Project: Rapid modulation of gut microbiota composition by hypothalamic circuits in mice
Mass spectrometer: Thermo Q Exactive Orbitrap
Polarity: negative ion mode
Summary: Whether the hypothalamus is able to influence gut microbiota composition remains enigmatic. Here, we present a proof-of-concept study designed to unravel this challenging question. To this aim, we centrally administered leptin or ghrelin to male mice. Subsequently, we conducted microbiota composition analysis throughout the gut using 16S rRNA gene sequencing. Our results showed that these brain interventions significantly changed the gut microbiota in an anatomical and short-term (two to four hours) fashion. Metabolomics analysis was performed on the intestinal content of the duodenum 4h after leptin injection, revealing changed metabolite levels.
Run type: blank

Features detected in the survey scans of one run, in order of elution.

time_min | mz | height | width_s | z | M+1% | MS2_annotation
0.35 | 121.945 | 4.9e5 | 23 | - | - |
0.35 | 135.922 | 2.6e5 | 55 | - | - |
0.46 | 119.948 | 1.5e6 | 46 | - | - |
0.46 | 92.929 | 2.6e5 | 53 | - | - |
0.51 | 134.896 | 1.6e6 | 46 | - | - |
0.62 | 91.001 | 4.8e5 | 23 | - | - |
0.73 | 61.988 | 9.3e6 | 26 | - | - |
0.78 | 91.004 | 7.0e7 | 23 | - | - |
0.78 | 100.935 | 1.0e6 | 26 | - | - |
0.84 | 265.148 | 2.4e7 | 10 | 1 | 12 |
0.84 | 309.174 | 6.6e6 | 13 | - | - |
0.84 | 293.179 | 3.8e6 | 10 | - | - |
0.84 | 66.010 | 3.6e5 | 33 | - | - |
0.89 | 325.184 | 9.0e6 | 10 | 1 | 19 |
0.89 | 339.200 | 8.4e6 | 13 | - | - |
0.89 | 86.000 | 1.2e6 | 49 | - | - |
0.89 | 144.993 | 9.6e5 | 53 | - | - |
0.89 | 128.934 | 7.8e5 | 66 | - | - |
0.89 | 80.975 | 7.5e5 | 66 | - | - |
0.95 | 311.169 | 8.9e6 | 10 | 1 | 16 | C17H27O3S-
0.95 | 297.153 | 4.4e6 | 13 | - | - |
0.95 | 126.937 | 1.2e6 | 43 | - | - |
0.95 | 197.809 | 8.1e5 | 17 | - | - |
0.95 | 195.812 | 5.9e5 | 20 | - | - |
0.95 | 199.806 | 3.9e5 | 17 | - | - |
0.95 | 207.837 | 2.5e5 | 13 | - | - |
1.00 | 91.004 | 1.0e8 | 20 | - | - |
1.00 | 187.862 | 3.2e6 | 13 | - | - |
1.00 | 132.869 | 2.2e6 | 62 | - | - |
1.00 | 189.859 | 2.0e6 | 13 | - | - |
1.00 | 160.843 | 1.9e6 | 53 | 1 | 4 |
1.00 | 231.932 | 1.3e6 | 33 | - | - |
1.00 | 134.866 | 1.3e6 | 62 | - | - |
1.00 | 169.052 | 7.9e5 | 20 | 1 | 9 |
1.00 | 190.929 | 6.2e5 | 13 | - | - |
1.00 | 164.837 | 6.0e5 | 53 | - | - |
1.00 | 216.877 | 3.6e5 | 17 | - | - |
1.00 | 191.856 | 2.6e5 | 13 | - | - |
1.06 | 243.899 | 1.5e6 | 13 | - | - |
1.06 | 119.948 | 1.3e6 | 13 | - | - |
